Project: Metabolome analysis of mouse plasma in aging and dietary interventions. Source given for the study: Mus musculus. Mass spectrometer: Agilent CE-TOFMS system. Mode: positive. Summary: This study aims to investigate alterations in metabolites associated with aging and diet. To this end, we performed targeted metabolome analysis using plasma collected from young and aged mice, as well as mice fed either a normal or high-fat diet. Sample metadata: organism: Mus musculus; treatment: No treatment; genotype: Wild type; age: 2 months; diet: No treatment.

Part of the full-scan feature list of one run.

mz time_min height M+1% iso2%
68.080 16.28 2.6e3 - -
97.203 16.29 2.3e3 - -
297.245 16.30 2.4e3 - -
201.112 16.31 2.3e3 - -
66.681 16.33 4.1e3 - -
93.050 16.34 4.0e3 - -
107.072 16.34 3.7e3 - -
138.055 16.35 3.0e3 - -
66.230 16.37 7.9e3 - -
117.010 16.37 2.6e3 - -
66.024 16.38 8.7e3 - -
129.029 16.39 9.8e3 - -
125.039 16.39 2.8e3 - -
67.266 16.39 2.7e3 - -
51.106 16.41 2.3e3 - -
302.198 16.43 4.3e3 - -
66.926 16.43 3.2e3 - -
122.059 16.43 2.3e3 - -
83.149 16.46 2.6e3 - -
97.172 16.47 6.5e3 - -
116.996 16.47 4.9e3 - -
162.995 16.47 4.1e3 - -
84.077 16.47 2.3e3 - -
182.033 16.50 3.4e3 - -
66.908 16.50 3.3e3 - -
67.408 16.50 2.3e3 - -
66.029 16.53 8.5e3 - -
153.035 16.53 7.3e3 - -
67.342 16.53 2.5e3 - -
66.253 16.55 7.6e3 - -
66.785 16.57 3.8e3 - -
107.069 16.57 3.6e3 - -
316.279 16.57 3.6e3 - -
66.870 16.57 3.6e3 - -
65.986 16.58 8.9e3 - -
67.162 16.58 3.3e3 - -
297.239 16.58 2.5e3 - -
66.315 16.59 6.6e3 - -
116.986 16.60 4.7e3 - -
83.150 16.60 2.5e3 - -
267.228 16.60 2.5e3 - -
311.254 16.61 4.7e3 - -
68.018 16.61 3.9e3 - -
67.214 16.61 2.8e3 - -
55.037 16.64 1.0e4 - -
66.230 16.64 8.4e3 - -
297.245 16.65 2.7e3 - -
201.111 16.65 2.4e3 - -
67.361 16.67 2.4e3 - -
87.081 16.67 2.4e3 - -
68.065 16.67 2.3e3 - -
116.996 16.68 5.6e3 - -
164.984 16.68 2.3e3 - -
67.209 16.70 3.1e3 - -
101.009 16.70 2.7e3 - -
66.752 16.71 4.2e3 - -
107.069 16.71 3.6e3 - -
69.000 16.74 5.0e3 - -
66.931 16.74 3.3e3 - -
125.039 16.74 2.9e3 - -
182.038 16.74 2.8e3 - -
93.051 16.75 3.8e3 - -
66.917 16.75 3.2e3 - -
66.403 16.77 5.7e3 - -
55.037 16.78 1.1e4 - -
66.024 16.78 8.5e3 - -
149.082 16.79 5.9e3 - -
152.053 16.79 5.0e3 - -
67.257 16.80 2.8e3 - -
169.058 16.81 5.1e3 - -
130.051 16.81 4.8e3 - -
66.028 16.83 8.4e3 - -
217.044 16.83 3.0e3 - -
147.489 16.83 2.4e3 - -
129.029 16.84 7.9e3 - -
66.733 16.86 3.8e3 - -
162.995 16.86 3.3e3 - -
65.968 16.87 9.1e3 - -
66.540 16.88 5.0e3 - -
297.245 16.88 2.4e3 - -
68.075 16.89 2.6e3 - -
64.942 16.89 2.3e3 - -
68.020 16.90 4.1e3 - -
66.841 16.90 3.4e3 - -
135.024 16.91 3.3e3 - -
66.315 16.94 6.6e3 - -
93.054 16.94 4.4e3 - -
117.087 16.95 9.7e3 - -
129.033 16.95 9.1e3 - -
116.986 16.95 4.2e3 - -
66.728 16.96 4.0e3 - -
162.990 16.96 3.8e3 - -
66.230 16.97 8.0e3 - -
66.253 16.97 7.7e3 - -
67.219 16.97 2.9e3 - -
67.385 16.97 2.3e3 - -
65.846 16.98 1.1e4 - -
69.000 16.99 4.7e3 - -
385.290 17.00 2.7e3 30 -
297.239 17.01 2.5e3 - -
97.203 17.01 2.3e3 - -
251.073 17.03 2.7e3 - -
66.277 17.04 7.1e3 - -
165.015 17.04 2.9e3 - -
413.323 17.06 3.7e3 - -
68.071 17.06 2.3e3 - -
129.029 17.07 1.0e4 - -
311.254 17.08 4.9e3 - -
66.230 17.09 8.3e3 - -
67.021 17.10 3.3e3 - -
104.071 17.11 8.8e3 - -
69.000 17.11 4.9e3 - -
66.870 17.11 3.6e3 - -
66.974 17.13 3.2e3 - -
66.315 17.17 6.5e3 - -
67.332 17.17 2.5e3 - -
107.072 17.18 3.6e3 - -
241.035 17.20 5.7e3 - -
68.079 17.23 2.5e3 - -
129.029 17.26 8.8e3 - -
66.253 17.27 7.5e3 - -
66.955 17.27 3.0e3 - -
385.298 17.27 2.5e3 - -
68.023 17.28 4.2e3 - -
162.990 17.30 5.3e3 - -
165.008 17.30 2.8e3 - -
153.035 17.31 7.3e3 - -
116.996 17.31 7.0e3 - -
162.995 17.31 4.9e3 - -
66.672 17.31 4.2e3 - -
135.028 17.31 4.1e3 - -
84.962 17.31 3.7e3 - -
165.014 17.31 2.5e3 - -
87.081 17.34 2.6e3 - -
64.951 17.34 2.3e3 - -
66.196 17.35 9.5e3 - -
297.245 17.35 2.6e3 - -
64.019 17.37 2.8e3 - -
167.087 17.38 1.1e4 - -
162.990 17.39 4.0e3 - -
83.149 17.40 2.5e3 - -
311.260 17.41 3.9e3 - -
66.212 17.44 9.3e3 - -
68.021 17.44 4.1e3 - -
107.069 17.44 3.6e3 - -
251.073 17.45 2.5e3 - -
68.017 17.46 4.1e3 - -
164.984 17.47 2.2e3 - -
66.024 17.48 8.4e3 - -
66.389 17.49 6.1e3 - -
376.234 17.49 5.9e3 - -
66.681 17.49 4.2e3 - -
67.190 17.49 3.1e3 - -
251.079 17.49 2.3e3 - -
93.053 17.50 3.3e3 - -
66.484 17.51 5.2e3 - -
67.162 17.51 3.3e3 - -
201.117 17.51 2.4e3 - -
65.944 17.54 9.2e3 - -
311.254 17.54 4.5e3 - -
66.945 17.55 3.4e3 - -
93.050 17.56 4.3e3 - -
297.244 17.57 2.3e3 - -
311.260 17.58 4.0e3 - -
66.978 17.58 3.2e3 - -
65.864 17.59 1.0e4 - -
165.014 17.59 2.5e3 - -
67.209 17.60 2.9e3 - -
182.038 17.60 2.6e3 - -
385.290 17.60 2.6e3 - -
147.046 17.63 6.3e3 - -
66.728 17.63 3.8e3 - -
153.031 17.64 6.9e3 - -
87.079 17.65 2.9e3 - -
66.531 17.66 5.1e3 - -
66.799 17.66 3.7e3 - -
67.408 17.66 2.4e3 - -
257.147 17.67 6.9e3 - -
140.071 17.67 6.8e3 - -
274.163 17.67 4.8e3 - -
66.752 17.68 3.9e3 - -
165.007 17.68 2.4e3 - -
162.995 17.70 3.7e3 - -
129.032 17.71 9.4e3 - -
67.219 17.71 3.0e3 - -
68.022 17.73 4.1e3 - -
162.990 17.76 3.7e3 - -
65.818 17.77 1.2e4 - -
66.230 17.77 8.1e3 - -
55.037 17.78 1.0e4 - -
68.997 17.78 5.6e3 - -
107.069 17.79 3.6e3 - -
487.366 17.79 2.6e3 - -
297.238 17.79 2.5e3 - -
68.018 17.81 4.1e3 - -
175.108 17.81 3.6e3 - -
135.024 17.81 3.3e3 - -
165.007 17.81 2.6e3 - -
66.926 17.84 3.3e3 - -
68.072 17.86 2.7e3 - -
97.216 17.87 2.4e3 - -
101.009 17.89 2.7e3 - -
162.995 17.90 3.8e3 - -
165.015 17.90 2.6e3 - -
163.987 17.90 2.5e3 - -
137.032 17.90 2.4e3 - -
164.984 17.90 2.3e3 - -
203.078 17.91 3.2e3 - -
182.033 17.91 2.4e3 - -
311.260 17.93 4.0e3 - -
93.052 17.93 3.9e3 - -
66.024 17.94 8.6e3 - -
66.955 17.94 3.1e3 - -
267.234 17.94 2.4e3 - -
51.106 17.94 2.4e3 - -
66.672 17.96 4.4e3 - -
68.023 17.96 3.9e3 - -
385.290 17.96 2.6e3 - -
297.239 17.99 2.9e3 - -
267.228 17.99 2.4e3 - -
66.926 18.00 3.4e3 - -
129.033 18.01 9.3e3 - -
311.254 18.03 4.7e3 - -
66.837 18.03 3.4e3 - -
67.332 18.03 2.6e3 - -
55.037 18.04 9.9e3 - -
97.216 18.04 2.3e3 - -
288.262 18.05 5.8e3 - -
162.990 18.05 4.0e3 - -
182.038 18.05 2.9e3 - -
117.009 18.06 2.6e3 - -
134.044 18.07 5.3e3 - -
487.358 18.07 3.1e3 - -
251.073 18.09 3.2e3 - -
223.108 18.09 2.3e3 - -
144.104 18.10 7.9e3 - -
197.229 18.10 2.2e3 - -
116.986 18.13 4.7e3 - -
67.025 18.14 3.2e3 - -
203.083 18.14 2.6e3 - -
118.087 18.15 4.1e3 - -
288.255 18.17 5.8e3 - -
107.069 18.17 3.6e3 - -
267.228 18.18 2.2e3 - -
68.020 18.19 4.2e3 - -
66.945 18.19 3.2e3 - -
182.032 18.19 3.2e3 - -
66.465 18.20 5.1e3 - -
66.983 18.20 3.2e3 - -
66.484 18.21 5.2e3 - -
107.072 18.21 3.4e3 - -
66.024 18.23 8.8e3 - -
147.041 18.23 6.5e3 - -
83.149 18.23 2.5e3 - -
427.099 18.24 4.6e3 20 -
66.846 18.24 3.5e3 - -
66.926 18.24 3.2e3 - -
214.055 18.25 1.0e4 20 -
162.990 18.25 4.4e3 - -
93.053 18.25 3.6e3 - -
84.962 18.25 2.8e3 - -
101.013 18.25 2.5e3 - -
66.870 18.27 3.4e3 - -
385.290 18.27 2.7e3 - -
67.200 18.30 3.1e3 - -
64.980 18.30 2.9e3 - -
153.031 18.31 6.9e3 - -
165.007 18.31 2.9e3 - -
68.023 18.33 4.0e3 - -
66.954 18.33 3.3e3 - -
66.207 18.35 9.3e3 - -
67.025 18.35 3.2e3 - -
147.041 18.36 6.8e3 - -
107.069 18.36 3.6e3 - -
87.080 18.36 2.6e3 - -
311.260 18.37 4.1e3 - -
97.171 18.38 6.6e3 - -
83.149 18.38 2.5e3 - -
101.009 18.38 2.4e3 - -
203.083 18.38 2.3e3 - -
66.794 18.39 3.6e3 - -
66.643 18.40 4.4e3 - -
64.018 18.40 3.5e3 - -
182.032 18.40 2.7e3 - -
116.996 18.41 5.5e3 - -
93.050 18.41 4.1e3 - -
66.884 18.41 3.5e3 - -
158.107 18.43 5.5e3 - -
67.380 18.43 2.5e3 - -
166.060 18.45 2.5e3 - -
68.067 18.47 2.5e3 - -
97.212 18.49 2.3e3 - -
385.298 18.49 2.2e3 32 -
93.053 18.50 4.2e3 - -
430.250 18.50 2.5e3 - -
430.242 18.51 2.3e3 - -
107.069 18.54 4.0e3 - -
66.936 18.54 3.3e3 - -
87.080 18.55 2.8e3 - -
162.995 18.56 4.2e3 - -
84.959 18.56 2.6e3 - -
137.032 18.56 2.3e3 - -
182.033 18.57 2.8e3 - -
83.149 18.57 2.6e3 - -
64.019 18.59 3.1e3 - -
487.358 18.60 2.8e3 - -
166.059 18.60 2.6e3 - -
251.078 18.60 2.4e3 - -
67.474 18.60 2.3e3 - -
311.254 18.61 4.5e3 - -
67.016 18.61 3.1e3 - -
297.245 18.61 2.5e3 - -
67.436 18.61 2.3e3 - -
162.990 18.63 4.1e3 - -
67.408 18.63 2.4e3 - -
297.238 18.64 2.6e3 - -
66.371 18.65 6.2e3 - -
67.342 18.68 2.4e3 - -
183.211 18.68 2.3e3 - -
66.230 18.70 7.5e3 - -
69.000 18.73 5.1e3 - -
204.032 18.73 3.2e3 - -
55.037 18.78 1.0e4 - -
66.690 18.78 4.2e3 - -
93.050 18.78 4.1e3 - -
84.962 18.78 2.9e3 - -
67.328 18.78 2.6e3 - -
66.587 18.79 4.6e3 - -
66.761 18.79 3.7e3 - -
64.018 18.80 3.1e3 - -
165.015 18.80 2.4e3 - -
67.162 18.81 3.5e3 - -
311.260 18.83 4.1e3 - -
68.996 18.84 5.3e3 - -
68.018 18.84 3.9e3 - -
83.149 18.84 2.6e3 - -
201.117 18.86 2.4e3 - -
116.996 18.87 5.2e3 - -
137.032 18.87 2.5e3 - -
162.990 18.88 3.8e3 - -
205.080 18.88 2.9e3 - -
101.010 18.88 2.6e3 - -
132.066 18.89 9.5e3 - -
68.072 18.91 2.8e3 - -
66.024 18.94 8.6e3 - -
116.986 18.94 4.1e3 - -
457.352 18.94 3.4e3 - -
311.254 18.95 4.6e3 - -
129.033 18.97 9.1e3 - -
66.314 18.97 6.8e3 - -
311.260 18.98 4.2e3 - -
125.039 18.98 2.9e3 - -
51.106 18.99 2.4e3 - -
135.028 19.00 3.3e3 - -
101.013 19.03 2.5e3 - -
66.497 19.04 5.5e3 - -
64.939 19.06 2.4e3 - -
129.029 19.08 9.7e3 - -
64.914 19.08 2.3e3 - -
87.080 19.09 2.5e3 - -
311.260 19.10 4.3e3 - -
100.076 19.10 3.1e3 - -
67.219 19.10 2.9e3 - -
251.079 19.10 2.3e3 - -
307.086 19.11 5.1e3 31 -
67.276 19.11 2.5e3 - -
66.361 19.13 6.3e3 - -
223.102 19.13 2.4e3 - -
116.996 19.14 4.7e3 - -
66.832 19.14 3.6e3 - -
297.238 19.14 2.7e3 22 -
385.290 19.14 2.4e3 - -
66.394 19.15 6.2e3 - -
83.149 19.15 2.5e3 - -
162.995 19.16 3.6e3 - -
101.009 19.16 2.6e3 - -
68.022 19.17 4.2e3 - -
165.015 19.17 2.6e3 - -
385.297 19.17 2.3e3 - -
93.051 19.20 3.9e3 - -
311.254 19.21 4.4e3 - -
67.361 19.23 2.4e3 - -
64.933 19.24 2.3e3 - -
66.917 19.27 3.3e3 - -
267.228 19.27 2.3e3 - -
55.037 19.29 1.1e4 - -
219.060 19.29 4.5e3 - -
385.290 19.29 2.6e3 - -
67.342 19.29 2.4e3 - -
165.008 19.30 2.6e3 - -
219.096 19.30 2.6e3 - -
51.106 19.30 2.3e3 - -
66.723 19.36 3.9e3 - -
93.053 19.36 3.7e3 - -
101.013 19.36 2.6e3 - -
68.079 19.36 2.5e3 - -
223.108 19.36 2.3e3 - -
66.907 19.38 3.4e3 - -
487.365 19.38 2.9e3 - -
66.230 19.44 7.9e3 - -
